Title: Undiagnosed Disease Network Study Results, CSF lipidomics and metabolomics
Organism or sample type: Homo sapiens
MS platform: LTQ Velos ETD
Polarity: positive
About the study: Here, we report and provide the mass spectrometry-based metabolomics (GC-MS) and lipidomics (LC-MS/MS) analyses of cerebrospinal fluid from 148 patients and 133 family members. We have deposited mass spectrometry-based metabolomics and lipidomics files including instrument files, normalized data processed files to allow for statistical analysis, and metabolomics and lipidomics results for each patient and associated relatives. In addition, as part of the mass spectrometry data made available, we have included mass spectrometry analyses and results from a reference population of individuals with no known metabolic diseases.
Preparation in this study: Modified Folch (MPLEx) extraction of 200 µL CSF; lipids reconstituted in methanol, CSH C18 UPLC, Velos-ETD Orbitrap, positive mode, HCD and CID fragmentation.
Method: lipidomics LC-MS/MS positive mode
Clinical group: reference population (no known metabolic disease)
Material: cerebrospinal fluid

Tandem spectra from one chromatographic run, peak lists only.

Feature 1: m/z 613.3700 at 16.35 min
444.1824 8%; 445.1848 11%; 499.2417 5%;
500.2448 46%; 501.2480 100%; 556.3083 6%;
557.3102 29%; 613.3745 2%

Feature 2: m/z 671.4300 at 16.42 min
431.2601 35%; 487.3771 17%; 503.3694 18%;
513.2911 7%; 541.2478 54%; 559.3649 100%;
583.1685 10%; 611.2563 45%; 612.3997 72%;
613.3968 18%; 615.4507 27%; 627.1216 7%;
653.4370 38%; 654.5183 14%

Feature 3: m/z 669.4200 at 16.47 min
312.6814 14%; 367.2088 11%; 385.2054 11%;
425.5127 11%; 463.2067 10%; 539.3361 23%;
548.4438 11%; 593.4060 11%; 595.3057 13%;
609.2112 33%; 610.6792 15%; 611.4222 100%;
624.7012 15%; 651.1924 18%

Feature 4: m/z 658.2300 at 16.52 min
163.0611 7%; 237.0803 100%; 238.0809 31%;
239.0769 42%; 311.0992 5%; 312.1003 2%;
313.0969 4%

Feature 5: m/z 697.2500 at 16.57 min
339.3124 17%; 453.2604 18%; 599.4980 18%;
609.4332 19%; 612.2154 52%; 623.3759 22%;
637.2169 56%; 638.6526 37%; 639.4516 44%;
653.0325 32%; 654.3107 28%; 679.4447 100%;
680.3952 58%; 682.3280 21%

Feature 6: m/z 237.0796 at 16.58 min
104.1400 50%; 105.1021 8%; 123.0142 5%;
152.1340 5%; 155.0774 5%; 163.1930 6%;
177.1503 22%; 191.2084 10%; 193.1465 6%;
195.1139 11%; 201.1400 10%; 209.1060 8%;
219.1767 100%; 220.2662 6%

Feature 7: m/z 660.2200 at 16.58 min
163.0608 8%; 165.0574 4%; 237.0802 93%;
238.0808 54%; 239.0768 100%; 240.0777 22%;
241.0731 12%; 311.0996 4%; 312.1004 3%;
313.0963 7%; 315.0944 2%

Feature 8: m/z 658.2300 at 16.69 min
163.0610 8%; 237.0801 100%; 238.0805 27%;
239.0765 43%; 311.0988 4%; 312.0985 2%;
313.0965 3%

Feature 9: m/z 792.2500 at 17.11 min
184.0739 100%; 241.8350 7%; 256.1317 6%;
256.1453 6%; 262.1067 8%; 298.7026 6%;
529.2749 7%; 598.8467 7%; 727.5267 6%

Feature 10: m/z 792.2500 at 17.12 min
355.1304 9%; 373.2170 10%; 429.1031 12%;
431.0710 12%; 447.1747 13%; 503.1691 15%;
504.2245 15%; 505.0807 35%; 521.0928 13%;
742.2162 20%; 743.1242 100%; 757.2873 30%;
760.7702 8%; 774.6714 12%

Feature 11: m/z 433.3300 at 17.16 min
99.0583 17%; 127.0611 67%; 141.1781 87%;
149.0042 22%; 275.0925 100%; 288.2666 10%;
289.1354 85%; 293.0968 30%; 307.2185 28%;
320.8380 9%; 372.9453 10%; 375.1270 7%;
415.2942 20%; 416.2012 16%

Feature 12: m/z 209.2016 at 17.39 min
123.0760 4%; 135.0641 4%; 137.1466 3%;
138.0998 3%; 139.1173 27%; 149.0146 80%;
151.1358 5%; 152.1052 14%; 163.0914 6%;
166.1622 8%; 167.0443 45%; 181.0746 3%;
191.0663 100%; 192.1433 8%

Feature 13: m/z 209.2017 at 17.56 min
100.0475 9%; 121.1548 8%; 135.1581 5%;
149.0189 67%; 151.0660 9%; 152.1339 17%;
153.1831 12%; 163.1774 7%; 167.0949 44%;
168.1262 4%; 181.2090 4%; 182.2040 48%;
191.0645 100%; 192.2368 12%

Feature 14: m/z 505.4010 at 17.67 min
320.1008 7%; 385.2933 6%; 420.9011 10%;
429.3275 9%; 441.7900 6%; 445.1380 11%;
446.0732 10%; 447.2734 16%; 449.3452 8%;
461.2142 9%; 469.1154 7%; 487.3588 38%;
488.3038 41%; 496.9510 100%

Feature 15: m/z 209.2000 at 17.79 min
121.1386 5%; 135.1501 6%; 138.1632 3%;
139.1758 33%; 149.0628 67%; 151.1699 8%;
153.1906 11%; 165.1960 4%; 167.1432 48%;
177.1126 5%; 181.1594 6%; 182.2259 53%;
191.0809 100%; 192.1482 14%

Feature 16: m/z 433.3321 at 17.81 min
85.0694 49%; 99.0821 21%; 127.1204 67%;
141.1214 77%; 149.0018 17%; 275.0746 100%;
289.0643 89%; 293.1649 28%; 307.1414 25%;
320.8453 10%; 322.9546 6%; 373.1944 6%;
415.3118 19%; 416.2252 18%

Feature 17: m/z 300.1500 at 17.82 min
129.1412 5%; 200.1272 11%; 212.2380 9%;
222.1575 6%; 239.9614 20%; 241.0791 14%;
242.1781 9%; 243.2517 8%; 254.0518 13%;
256.2616 5%; 257.0674 6%; 264.0898 10%;
282.2393 36%; 283.2084 100%

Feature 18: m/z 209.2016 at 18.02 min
100.1281 11%; 113.1324 4%; 123.1125 4%;
135.1422 4%; 139.1288 32%; 149.1251 64%;
151.0862 9%; 152.1552 19%; 153.1785 14%;
163.1427 5%; 166.2110 7%; 167.0671 52%;
191.0726 100%; 192.1776 11%

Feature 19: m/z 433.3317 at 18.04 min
99.1056 15%; 127.0998 75%; 141.1423 77%;
148.9898 21%; 275.0839 100%; 288.3475 10%;
289.1330 89%; 293.2093 23%; 307.1831 26%;
320.9709 12%; 322.8992 8%; 375.2831 5%;
415.3645 18%; 416.2972 22%

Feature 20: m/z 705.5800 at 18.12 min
124.9999 2%; 184.0738 100%; 185.0774 28%;
186.0780 12%

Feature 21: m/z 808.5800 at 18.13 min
184.0306 100%; 185.0302 25%; 186.0340 8%;
552.2603 2%; 725.8297 3%; 726.5817 19%;
790.5881 2%

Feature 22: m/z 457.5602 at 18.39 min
120.9787 100%

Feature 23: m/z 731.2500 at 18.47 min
184.0739 100%; 185.0774 14%; 237.0801 41%;
238.0808 15%

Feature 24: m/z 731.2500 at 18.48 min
184.0998 18%; 185.0607 3%; 237.0876 8%;
238.0777 4%; 681.3353 12%; 682.2496 100%;
712.6973 3%

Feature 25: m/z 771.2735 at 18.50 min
104.8485 5%; 125.8702 5%; 158.0997 5%;
162.9562 92%; 184.0740 100%; 248.2592 5%;
251.7961 5%; 301.2346 6%; 510.5569 6%;
549.4911 11%; 643.0789 6%; 665.8398 6%;
711.4305 35%; 712.4276 14%

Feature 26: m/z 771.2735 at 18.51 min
184.0558 3%; 587.4561 3%; 588.4635 3%;
590.6670 3%; 711.4816 100%; 712.4939 53%;
752.9592 3%; 753.7576 2%

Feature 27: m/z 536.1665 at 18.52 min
147.0663 15%; 149.0455 44%; 167.0561 4%;
221.0854 14%; 223.0646 10%; 225.0441 3%;
239.0960 4%; 281.0524 100%; 299.0629 59%;
326.9670 13%; 341.0193 16%; 344.9778 15%;
359.0302 10%; 415.0386 48%

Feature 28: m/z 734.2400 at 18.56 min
184.0725 73%; 185.0177 13%; 237.1374 3%;
238.1466 2%; 239.0939 4%; 684.3387 8%;
685.2042 100%

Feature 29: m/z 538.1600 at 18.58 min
147.0661 24%; 149.0454 79%; 151.0419 17%;
221.0851 16%; 281.0522 83%; 282.0527 36%;
283.0495 100%; 299.0627 55%; 300.0633 23%;
301.0603 56%; 328.9638 16%; 343.0165 20%;
346.9754 20%; 417.0359 82%

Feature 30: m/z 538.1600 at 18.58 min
281.0491 7%; 282.0385 4%; 283.0526 11%;
301.1020 2%; 505.0810 37%; 521.1129 100%

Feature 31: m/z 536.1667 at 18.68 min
147.0661 15%; 149.0453 43%; 167.0558 5%;
221.0850 13%; 223.0644 9%; 225.0433 3%;
239.0955 3%; 281.0521 100%; 299.0625 56%;
326.9666 13%; 341.0187 14%; 344.9774 13%;
359.0298 10%; 415.0380 46%

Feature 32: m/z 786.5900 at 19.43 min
184.0538 100%; 185.0527 26%; 186.0889 11%;
727.5507 4%

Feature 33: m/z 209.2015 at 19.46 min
124.1524 5%; 139.1430 28%; 149.0883 60%;
151.1823 9%; 152.1676 11%; 153.1402 9%;
167.1168 32%; 177.1955 3%; 181.1966 6%;
182.2272 50%; 191.0880 100%

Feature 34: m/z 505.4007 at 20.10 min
407.2976 5%; 417.1918 5%; 429.2710 3%;
431.2895 4%; 445.3404 9%; 446.4142 5%;
447.3344 21%; 460.8886 4%; 469.4813 5%;
475.8891 3%; 487.3863 36%; 488.3402 21%;
491.8378 5%; 496.8770 100%

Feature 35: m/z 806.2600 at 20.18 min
163.0611 4%; 223.0646 3%; 237.0802 100%;
238.0807 28%; 239.0767 26%; 311.0986 5%;
312.1006 2%; 313.0971 3%; 472.2497 3%

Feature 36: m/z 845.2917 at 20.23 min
478.3613 44%; 479.3183 20%; 504.3873 100%;
505.4484 25%; 506.5778 11%; 588.4620 13%;
589.3746 9%; 760.6971 56%; 774.5670 34%;
784.6162 81%; 785.6016 59%; 786.4296 9%;
814.8815 11%; 826.6485 9%

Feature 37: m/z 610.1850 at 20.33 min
147.0662 5%; 149.0454 14%; 221.0851 32%;
239.0959 9%; 266.9998 12%; 281.0522 21%;
285.0107 20%; 299.0626 12%; 326.9669 3%;
344.9776 3%; 355.0710 100%; 400.9857 16%;
415.0382 11%; 418.9967 4%

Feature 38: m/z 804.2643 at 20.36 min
237.0353 18%; 533.1436 2%; 745.6761 3%;
754.5983 15%; 755.2668 100%; 787.6552 3%

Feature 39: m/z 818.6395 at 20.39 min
184.0378 4%; 478.4080 16%; 504.3541 42%;
562.3251 5%; 609.5420 9%; 633.8039 4%;
677.4376 10%; 690.4221 4%; 759.6295 10%;
760.6837 100%; 782.6860 24%; 783.6907 13%;
800.7884 9%; 801.7424 13%

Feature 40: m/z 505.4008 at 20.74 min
370.2463 6%; 413.1835 7%; 420.9955 9%;
429.1999 8%; 431.2469 8%; 445.2630 13%;
446.1771 7%; 447.2498 65%; 469.3251 6%;
470.2844 8%; 487.2786 25%; 488.4037 30%;
496.8176 100%; 497.4312 60%

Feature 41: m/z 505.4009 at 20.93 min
311.1237 6%; 329.3081 4%; 405.2041 5%;
420.2302 6%; 420.9241 7%; 431.2826 6%;
445.2551 26%; 446.2122 7%; 447.2832 21%;
448.4094 4%; 487.4952 30%; 488.2941 19%;
496.8686 100%; 497.5131 39%

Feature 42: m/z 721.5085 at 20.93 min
133.0864 54%; 184.0742 96%; 203.1726 10%;
247.2077 38%; 291.2316 34%; 495.2685 52%;
534.4861 12%; 551.3306 100%; 552.3350 18%;
607.3943 81%; 608.4000 25%; 611.1920 10%;
663.4481 21%; 698.3621 10%

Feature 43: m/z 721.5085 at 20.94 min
184.1015 4%; 283.3106 4%; 465.2266 4%;
596.7817 4%; 597.5864 4%; 607.4083 8%;
636.6785 4%; 661.3599 11%; 662.5654 10%;
663.4669 100%; 664.5184 7%; 703.5582 13%;
704.6292 8%; 705.4286 62%

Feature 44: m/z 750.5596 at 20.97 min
125.0002 3%; 184.0739 100%; 185.0777 21%;
186.0784 6%; 551.3337 2%

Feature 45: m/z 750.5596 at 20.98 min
184.0251 87%; 185.1358 14%; 186.2086 5%;
625.5544 8%; 626.5168 12%; 663.4844 23%;
664.7897 5%; 665.8748 5%; 690.7115 8%;
691.4642 3%; 692.4623 5%; 714.2719 4%;
732.5858 5%; 750.5519 100%

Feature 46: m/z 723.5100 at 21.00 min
598.5179 4%; 599.5496 16%; 607.4592 3%;
608.3881 6%; 637.8566 2%; 663.4320 56%;
664.4775 100%; 665.2027 2%; 688.5828 3%;
705.4788 29%; 706.5480 24%

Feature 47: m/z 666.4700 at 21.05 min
283.2656 3%; 309.2787 2%; 440.2089 6%;
441.2107 12%; 442.2147 9%; 495.2569 4%;
496.2714 32%; 497.2739 100%; 498.2769 100%;
552.3339 10%; 553.3372 51%; 554.3395 91%;
609.3983 10%; 610.4037 29%

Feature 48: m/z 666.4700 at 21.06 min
553.3898 7%; 554.3896 10%; 608.6236 3%;
609.5110 33%; 610.4087 100%; 611.0270 3%

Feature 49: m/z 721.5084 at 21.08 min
184.1294 98%; 185.2101 54%; 242.2176 24%;
256.2475 24%; 323.3535 47%; 411.3757 42%;
591.6035 81%; 637.1352 23%; 661.5112 100%;
662.4744 28%; 663.7985 26%; 668.3273 33%;
703.9176 76%; 719.5510 37%

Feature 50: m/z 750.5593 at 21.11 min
168.1412 3%; 171.9959 2%; 184.0739 100%;
185.0770 16%; 198.0375 3%; 219.8388 2%;
315.0641 2%; 468.7356 3%; 495.2414 6%;
504.6789 2%; 508.3948 3%; 532.7441 3%;
551.3185 6%; 728.2692 3%

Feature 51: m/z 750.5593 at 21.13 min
184.0209 100%; 185.0872 25%; 609.6317 17%;
625.5153 42%; 626.4398 38%; 663.5767 41%;
669.1784 15%; 690.4231 15%; 691.5798 31%;
692.4727 21%; 715.1376 15%; 731.7717 16%;
732.7217 37%; 733.6499 23%

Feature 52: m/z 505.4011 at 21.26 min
329.2941 4%; 385.0738 5%; 418.2045 4%;
420.9963 4%; 428.3703 6%; 445.2801 10%;
446.0845 4%; 447.2304 14%; 461.2767 4%;
469.4374 8%; 487.3504 28%; 488.3472 11%;
496.9936 100%; 499.5639 6%

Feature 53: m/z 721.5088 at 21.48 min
123.9834 5%; 148.1750 3%; 184.0740 100%;
185.0778 10%; 297.1318 3%; 356.0343 3%;
358.9313 3%; 443.2937 4%; 451.7250 3%;
464.9556 3%; 502.7281 3%; 599.1312 3%;
647.2333 4%; 695.1761 3%

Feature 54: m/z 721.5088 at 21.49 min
184.0544 14%; 387.1943 2%; 477.2547 2%;
591.2960 4%; 636.3626 6%; 647.5565 2%;
661.5626 9%; 663.3815 9%; 677.2952 2%;
685.5006 3%; 703.0612 4%; 703.6722 8%;
704.3799 5%; 721.5065 100%

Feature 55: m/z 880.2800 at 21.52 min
163.0611 5%; 207.0696 2%; 223.0645 4%;
237.0801 100%; 238.0807 25%; 239.0767 22%;
311.0990 6%; 312.0998 2%; 313.0965 3%

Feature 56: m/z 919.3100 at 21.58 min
492.4559 15%; 768.8401 18%; 818.6383 38%;
833.6429 30%; 834.6742 56%; 858.6785 24%;
859.7706 43%; 860.6465 100%; 861.6890 69%;
874.4204 28%; 882.7452 28%; 883.5425 18%;
900.7202 20%; 901.6844 16%

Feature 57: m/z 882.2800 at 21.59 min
163.0611 6%; 223.0652 3%; 225.0541 2%;
237.0802 100%; 238.0809 43%; 239.0768 52%;
240.0779 10%; 241.0725 3%; 311.0985 5%;
312.0992 3%; 313.0961 5%

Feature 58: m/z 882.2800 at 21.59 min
237.0424 7%; 238.0996 4%; 239.0442 5%;
831.5078 4%; 832.5565 19%; 833.2291 100%

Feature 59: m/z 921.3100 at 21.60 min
265.1636 27%; 311.3021 12%; 621.4134 22%;
801.6759 12%; 836.4648 19%; 859.4398 14%;
860.7393 100%; 861.8665 19%; 862.7665 31%;
863.7141 20%; 885.1280 12%; 902.5942 16%;
903.6035 83%; 904.7488 15%

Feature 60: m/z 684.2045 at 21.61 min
149.0453 28%; 207.0331 10%; 221.0850 45%;
225.0437 24%; 239.0958 11%; 266.9998 9%;
281.0520 18%; 285.0106 15%; 299.0625 11%;
341.0188 100%; 355.0710 61%; 359.0298 61%;
400.9857 15%; 429.0901 35%

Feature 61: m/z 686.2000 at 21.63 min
149.0451 48%; 221.0848 68%; 225.0437 36%;
341.0187 94%; 342.0191 50%; 343.0166 100%;
355.0708 60%; 356.0716 35%; 357.0685 68%;
359.0293 54%; 360.0301 30%; 361.0268 65%;
429.0902 24%; 431.0877 51%

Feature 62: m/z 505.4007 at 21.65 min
253.1666 6%; 347.1190 4%; 357.2546 6%;
421.0809 4%; 429.3206 4%; 431.3514 6%;
445.3129 12%; 446.4235 4%; 447.2466 18%;
461.2561 5%; 470.2882 7%; 487.4315 56%;
488.4031 20%; 497.0317 100%

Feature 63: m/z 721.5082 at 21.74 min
171.8797 13%; 184.0740 100%; 201.1008 11%;
423.5189 12%; 584.5483 12%; 626.1196 12%

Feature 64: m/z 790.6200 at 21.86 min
184.0379 100%; 185.0184 25%; 186.0107 8%

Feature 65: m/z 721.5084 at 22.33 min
270.1655 37%; 360.6749 46%; 433.4954 27%;
591.3557 37%; 636.3175 76%; 637.0882 23%;
660.8062 23%; 661.4619 68%; 662.8563 31%;
663.7383 53%; 685.6944 32%; 702.8809 37%;
703.6404 100%; 704.6237 64%

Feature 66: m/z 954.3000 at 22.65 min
163.0611 4%; 207.0688 3%; 223.0630 4%;
237.0801 100%; 238.0806 25%; 239.0765 18%;
281.0521 3%; 311.0980 6%; 312.1017 4%;
374.3596 2%

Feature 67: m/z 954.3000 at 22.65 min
237.0563 10%; 238.2143 3%; 239.1374 3%;
682.9926 3%; 904.3865 13%; 905.3104 100%

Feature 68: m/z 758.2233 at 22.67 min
147.0662 18%; 149.0454 54%; 221.0852 49%;
225.0438 26%; 239.0958 12%; 281.0522 100%;
299.0627 62%; 326.9669 13%; 341.0190 67%;
344.9778 13%; 355.0712 46%; 359.0299 44%;
415.0383 54%; 429.0905 15%

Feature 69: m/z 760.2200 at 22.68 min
149.0454 83%; 184.0740 33%; 221.0852 57%;
281.0522 100%; 282.0527 39%; 283.0495 40%;
299.0627 64%; 341.0188 58%; 342.0195 35%;
343.0171 38%; 355.0711 36%; 359.0300 39%;
415.0385 35%; 417.0366 45%

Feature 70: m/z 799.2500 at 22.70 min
184.0175 100%; 739.6503 7%; 781.7059 23%

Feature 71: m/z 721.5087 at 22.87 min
337.3509 15%; 587.3417 17%; 591.3146 27%;
636.3436 31%; 647.2250 21%; 660.8945 38%;
661.6179 40%; 662.8333 14%; 663.5917 34%;
683.4402 14%; 685.3661 50%; 702.8425 37%;
703.5759 100%; 704.4804 35%

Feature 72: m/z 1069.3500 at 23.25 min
233.2848 9%; 284.8660 11%; 662.4807 13%;
784.4620 15%; 787.4142 55%; 788.5631 100%;
812.5557 9%; 813.5617 15%; 835.7751 9%;
975.5307 12%; 1009.7422 14%; 1010.7831 11%;
1013.7874 77%; 1051.6378 11%

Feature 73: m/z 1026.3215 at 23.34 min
237.0288 8%; 238.0625 3%; 682.2049 2%;
756.2950 3%; 976.4897 4%; 977.5499 19%;
978.2675 100%

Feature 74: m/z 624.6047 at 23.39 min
311.3033 21%; 539.1099 24%; 563.4359 23%;
564.4840 38%; 565.4153 19%; 566.5751 59%;
568.4893 50%; 571.6367 19%; 596.2154 21%;
596.9193 19%; 606.4771 100%; 607.5119 73%;
615.7672 79%; 616.4969 31%

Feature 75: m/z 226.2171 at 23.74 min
86.1005 99%; 100.1093 100%; 113.9584 3%;
141.1323 45%; 150.1085 12%; 155.1655 6%;
166.1456 80%; 167.1635 61%; 169.2089 8%;
185.1570 2%; 198.2469 3%; 208.2350 43%;
209.2278 13%

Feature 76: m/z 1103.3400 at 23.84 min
237.1396 2%; 238.0536 2%; 239.0061 2%;
832.2839 3%; 1052.5057 6%; 1053.7577 31%;
1054.3792 100%

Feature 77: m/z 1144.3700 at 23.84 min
541.3517 29%; 829.7416 48%; 842.1063 28%;
891.8906 56%; 909.8268 41%; 998.1895 27%;
1002.0465 27%; 1043.7434 35%; 1046.7122 30%;
1054.6676 33%; 1086.6847 100%; 1108.1239 28%;
1126.0934 36%; 1126.9651 50%

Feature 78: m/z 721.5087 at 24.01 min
115.1512 93%; 118.1202 100%; 164.8372 83%;
228.2613 93%; 241.8815 98%; 417.4752 85%;
623.1406 84%; 667.4827 96%; 716.3458 95%

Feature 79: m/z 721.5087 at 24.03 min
579.6258 33%; 594.4988 17%; 595.4921 15%;
617.7436 14%; 636.0227 17%; 636.6655 30%;
661.4075 100%; 662.5449 25%; 663.5449 38%;
678.6914 16%; 685.5815 21%; 702.8518 30%;
703.6296 86%; 704.6593 47%

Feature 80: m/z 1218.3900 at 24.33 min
604.8698 24%; 670.9038 20%; 770.5209 20%;
906.8493 28%; 985.8440 39%; 990.7556 65%;
1068.0378 42%; 1150.1038 32%; 1158.2234 100%;
1165.3315 23%; 1167.9893 27%; 1174.2935 68%;
1179.8013 67%; 1180.7720 40%

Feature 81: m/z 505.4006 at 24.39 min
253.0685 7%; 387.3109 6%; 417.1513 7%;
429.2639 8%; 431.1919 6%; 445.3373 11%;
447.1292 9%; 469.3237 7%; 470.3560 6%;
486.5494 6%; 487.3897 26%; 488.3644 20%;
495.8741 7%; 496.9963 100%

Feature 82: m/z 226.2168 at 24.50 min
72.0917 18%; 86.1040 98%; 100.0739 100%;
123.1333 24%; 127.1170 4%; 141.1543 69%;
150.1234 12%; 155.1694 5%; 166.1270 74%;
167.1364 49%; 180.2207 8%; 184.1797 4%;
208.1761 35%; 209.1123 17%

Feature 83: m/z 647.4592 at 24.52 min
147.1178 2%; 189.1650 2%; 291.1162 2%;
347.1794 9%; 348.1825 2%; 385.2315 3%;
386.2347 1%; 403.2420 3%; 441.2944 23%;
442.2977 7%; 443.3010 1%; 591.4000 5%;
592.4034 2%; 647.4619 100%

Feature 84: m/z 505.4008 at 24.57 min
253.0281 12%; 283.2097 9%; 393.2248 7%;
421.1042 12%; 445.1197 11%; 446.3661 10%;
447.1283 9%; 447.9689 5%; 449.3144 5%;
487.3090 31%; 488.3085 21%; 496.8763 80%;
497.5621 32%; 505.3988 100%

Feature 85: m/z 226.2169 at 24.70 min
86.1165 90%; 100.0894 100%; 123.0836 16%;
124.0560 3%; 140.1324 11%; 141.1164 51%;
142.1548 3%; 150.0061 10%; 166.1906 75%;
167.1942 49%; 169.2033 9%; 184.1949 6%;
208.1989 40%; 209.2379 8%

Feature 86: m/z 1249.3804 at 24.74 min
194.8306 5%; 195.8526 6%; 207.0714 7%;
222.9835 5%; 223.0640 10%; 237.0800 100%;
238.0812 21%; 239.0768 12%; 543.1290 6%;
669.7653 6%; 699.6046 6%; 783.7335 6%;
935.5167 7%; 1222.1599 5%

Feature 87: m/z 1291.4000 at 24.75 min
519.2072 44%; 970.7590 28%; 1126.7990 28%;
1141.7458 100%; 1163.3385 11%; 1208.5826 59%;
1214.0277 19%; 1231.0247 78%; 1231.9381 53%;
1243.0431 23%; 1244.2891 48%; 1245.8794 65%;
1273.3010 72%; 1273.9506 79%

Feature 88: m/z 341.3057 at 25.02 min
81.0762 6%; 95.0568 8%; 97.1060 8%;
109.0859 6%; 111.0878 6%; 123.1416 6%;
137.1570 3%; 151.1212 2%; 209.1398 2%;
249.1917 3%; 267.2509 12%; 285.2290 19%;
323.2189 4%; 341.3094 100%

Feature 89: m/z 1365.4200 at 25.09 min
812.8561 38%; 1020.8655 58%; 1026.8806 43%;
1095.1448 57%; 1247.0111 57%; 1253.0432 33%;
1267.3690 48%; 1280.3120 91%; 1302.8191 37%;
1304.1709 40%; 1306.9662 79%; 1318.0471 42%;
1322.9437 100%; 1347.3069 85%

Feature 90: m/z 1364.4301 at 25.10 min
723.7100 28%; 914.2135 57%; 1116.0618 26%;
1130.8962 25%; 1140.7798 33%; 1155.8776 29%;
1214.3889 60%; 1236.0425 28%; 1278.8519 37%;
1279.7543 24%; 1302.2817 60%; 1304.8195 100%;
1326.4169 48%; 1328.4935 28%

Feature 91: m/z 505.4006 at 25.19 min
252.9645 8%; 320.1732 7%; 417.3082 10%;
443.1420 7%; 445.2314 17%; 446.2304 10%;
447.2137 14%; 448.0857 10%; 469.2585 10%;
487.3464 29%; 488.2855 15%; 496.8462 78%;
497.4551 24%; 505.4082 100%
